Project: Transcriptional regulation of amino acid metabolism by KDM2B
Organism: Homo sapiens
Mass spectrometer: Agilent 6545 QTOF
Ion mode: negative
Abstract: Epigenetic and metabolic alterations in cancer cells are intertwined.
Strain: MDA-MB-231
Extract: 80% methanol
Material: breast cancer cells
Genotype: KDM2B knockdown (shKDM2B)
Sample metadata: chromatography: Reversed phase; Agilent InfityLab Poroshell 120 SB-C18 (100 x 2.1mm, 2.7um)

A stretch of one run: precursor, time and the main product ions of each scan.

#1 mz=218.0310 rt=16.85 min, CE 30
	86.008 0.022
	87.005 0.064
	130.015 0.006
	143.036 0.008
	144.032 0.062
	145.028 0.060
	171.030 0.012
	172.027 0.163
	173.023 0.172
	198.998 0.007
	200.020 0.029
	201.016 0.016
	218.031 1.000

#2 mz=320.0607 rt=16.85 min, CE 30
	130.015 0.275
	131.012 0.270
	145.028 0.170
	174.024 0.818
	175.019 1.000
	188.039 0.518
	189.036 0.627
	214.994 0.231
	245.023 0.159
	258.045 0.201
	259.039 0.127
	276.055 0.222
	277.050 0.121
	287.040 0.172
	288.034 0.306
	301.051 0.376
	302.050 0.722
	303.049 0.315

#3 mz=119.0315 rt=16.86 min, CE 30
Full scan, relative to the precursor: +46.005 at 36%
	51.941 1.000
	99.592 0.934
	119.034 0.858

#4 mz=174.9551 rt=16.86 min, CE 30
	56.005 0.021
	73.029 0.024
	76.004 0.021
	83.112 0.022
	111.005 0.047
	118.965 0.104
	129.020 0.038
	130.017 0.034
	130.874 0.024
	146.961 1.000
	147.963 0.020
	153.883 0.022
	154.991 0.091
	160.976 0.116
	174.956 0.109

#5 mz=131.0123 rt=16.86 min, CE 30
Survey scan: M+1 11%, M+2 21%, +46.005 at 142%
	63.123 0.608
	67.693 0.589
	72.951 0.669
	74.216 0.663
	127.308 0.729
	131.012 1.000

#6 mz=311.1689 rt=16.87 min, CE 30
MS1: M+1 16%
	70.983 0.015
	117.979 0.006
	183.011 0.014
	204.988 0.007
	249.223 0.020
	250.994 0.008
	290.987 0.012
	295.059 0.006
	311.170 1.000

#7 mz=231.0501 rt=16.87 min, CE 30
	86.009 0.060
	87.005 0.051
	99.924 0.034
	100.025 0.024
	101.021 0.034
	102.004 0.018
	115.919 0.029
	144.922 0.017
	147.007 0.014
	171.007 0.010
	182.988 0.011
	185.925 0.010
	187.871 0.012
	190.991 0.022
	200.022 0.010
	210.999 0.026
	214.038 0.016
	231.051 1.000

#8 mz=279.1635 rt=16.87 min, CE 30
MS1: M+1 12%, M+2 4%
	96.958 0.151
	103.000 0.029
	129.020 0.020
	130.015 0.058
	131.012 0.059
	133.016 0.016
	145.028 0.010
	147.007 0.018
	148.026 0.028
	149.022 0.020
	162.015 0.011
	217.033 0.024
	218.031 0.044
	233.043 0.018
	235.043 0.011
	238.996 0.021
	261.040 0.032
	279.165 1.000

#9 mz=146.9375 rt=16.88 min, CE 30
	81.047 0.575
	87.924 0.664
	102.053 0.702
	102.947 1.000

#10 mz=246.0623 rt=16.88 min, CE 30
	87.005 0.045
	101.021 0.079
	106.870 0.031
	112.984 0.032
	142.923 0.026
	172.030 0.036
	173.027 0.196
	176.997 0.075
	180.988 0.100
	200.025 0.078
	201.022 0.280
	204.988 0.086
	217.033 0.095
	218.032 0.139
	219.030 0.086
	224.994 0.048
	226.992 0.058
	246.063 1.000

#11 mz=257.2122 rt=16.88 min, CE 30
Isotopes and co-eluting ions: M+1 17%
	59.013 1.000
	92.995 0.034
	170.986 0.021
	192.987 0.029
	211.206 0.021
	216.990 0.091
	236.997 0.057
	257.214 0.256

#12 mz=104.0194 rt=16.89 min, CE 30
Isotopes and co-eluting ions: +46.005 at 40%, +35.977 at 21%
	51.510 0.289
	55.857 0.287
	71.451 1.000
	92.334 0.345
